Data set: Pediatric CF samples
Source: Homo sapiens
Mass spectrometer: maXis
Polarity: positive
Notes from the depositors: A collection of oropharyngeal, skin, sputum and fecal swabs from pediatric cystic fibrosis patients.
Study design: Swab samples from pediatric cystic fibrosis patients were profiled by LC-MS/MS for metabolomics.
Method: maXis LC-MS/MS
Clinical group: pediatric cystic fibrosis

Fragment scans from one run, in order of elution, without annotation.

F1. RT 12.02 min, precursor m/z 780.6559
m/z = 235.0914; 255.2296; 256.2348; 283.2636; 284.2707; 297.0957; 297.2764; 337.1462; 778.6036; 780.6567
Rel. Int. = 0.231; 1.000; 0.279; 0.317; 0.146; 0.263; 0.298; 0.109; 0.124; 0.303

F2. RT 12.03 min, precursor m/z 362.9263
m/z = 105.0337; 158.9636; 163.0742; 163.1499; 164.0787; 184.0893; 187.0610; 225.1064; 243.0977; 319.1029
Rel. Int. = 0.747; 0.308; 1.000; 0.111; 0.500; 0.084; 0.081; 0.095; 0.264; 0.104

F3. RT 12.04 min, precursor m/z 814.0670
m/z = 250.1144; 293.1397; 309.2787; 310.2762; 513.3874; 514.3975; 557.4165; 811.6013; 812.0924; 814.0659
Rel. Int. = 0.126; 0.125; 1.000; 0.194; 0.514; 0.423; 0.182; 0.719; 0.398; 0.669

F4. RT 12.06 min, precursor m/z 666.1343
m/z = 157.1202; 186.1245; 233.1746; 389.2510; 447.2935; 467.3097; 505.3342; 621.4230; 663.5511; 664.5568
Rel. Int. = 0.123; 0.090; 0.179; 0.118; 0.113; 0.087; 0.131; 0.096; 1.000; 0.457

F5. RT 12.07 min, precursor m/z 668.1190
m/z = 117.0913; 175.1311; 233.1756; 365.1341; 447.2916; 621.4175; 664.5555; 665.5652; 666.5651; 668.1244
Rel. Int. = 0.482; 0.458; 0.445; 0.531; 0.475; 0.722; 0.852; 1.000; 0.446; 0.984

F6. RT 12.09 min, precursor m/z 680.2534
m/z = 283.2623; 284.2643; 337.1031; 338.1035; 365.1336; 366.1398; 397.2671
Rel. Int. = 0.118; 0.060; 0.421; 0.110; 1.000; 0.214; 0.072

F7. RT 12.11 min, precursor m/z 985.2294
m/z = 117.0904; 157.1207; 175.1309; 233.1709; 273.1842; 299.7284; 331.7340; 349.2537; 737.4936; 985.2280
Rel. Int. = 0.664; 0.786; 0.712; 1.000; 0.314; 0.340; 0.317; 0.317; 0.318; 0.889

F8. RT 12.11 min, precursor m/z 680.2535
m/z = 283.2632; 284.2605; 337.1039; 338.1075; 365.1336; 366.1371; 397.2688
Rel. Int. = 0.082; 0.052; 0.413; 0.067; 1.000; 0.286; 0.096

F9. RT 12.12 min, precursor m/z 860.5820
m/z = 157.1216; 309.2718; 447.2865; 496.8188; 737.4982; 792.5899; 793.6009; 794.6062; 814.5844; 858.6620
Rel. Int. = 0.110; 0.128; 0.080; 0.083; 0.075; 1.000; 0.360; 0.074; 0.084; 0.069

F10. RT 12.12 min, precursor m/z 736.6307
m/z = 151.1098; 219.1765; 255.2296; 256.2398; 283.2642; 284.2701; 297.2765; 337.0932; 391.2586; 733.6117
Rel. Int. = 0.085; 0.085; 1.000; 0.116; 0.296; 0.074; 0.222; 0.065; 0.092; 0.069

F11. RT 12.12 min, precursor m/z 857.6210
m/z = 157.1250; 233.1741; 309.2729; 792.5891; 793.6071; 853.5883; 853.6684; 854.6102; 855.6282; 857.6240
Rel. Int. = 0.151; 0.173; 0.211; 1.000; 0.304; 0.221; 0.191; 0.107; 0.306; 0.297

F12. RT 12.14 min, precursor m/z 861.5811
m/z = 117.0924; 175.1325; 233.1723; 621.4147; 680.6078; 792.5962; 793.6074; 795.5560; 859.0850; 859.6431
Rel. Int. = 0.194; 0.164; 0.151; 0.133; 0.160; 1.000; 0.578; 0.155; 0.142; 0.131
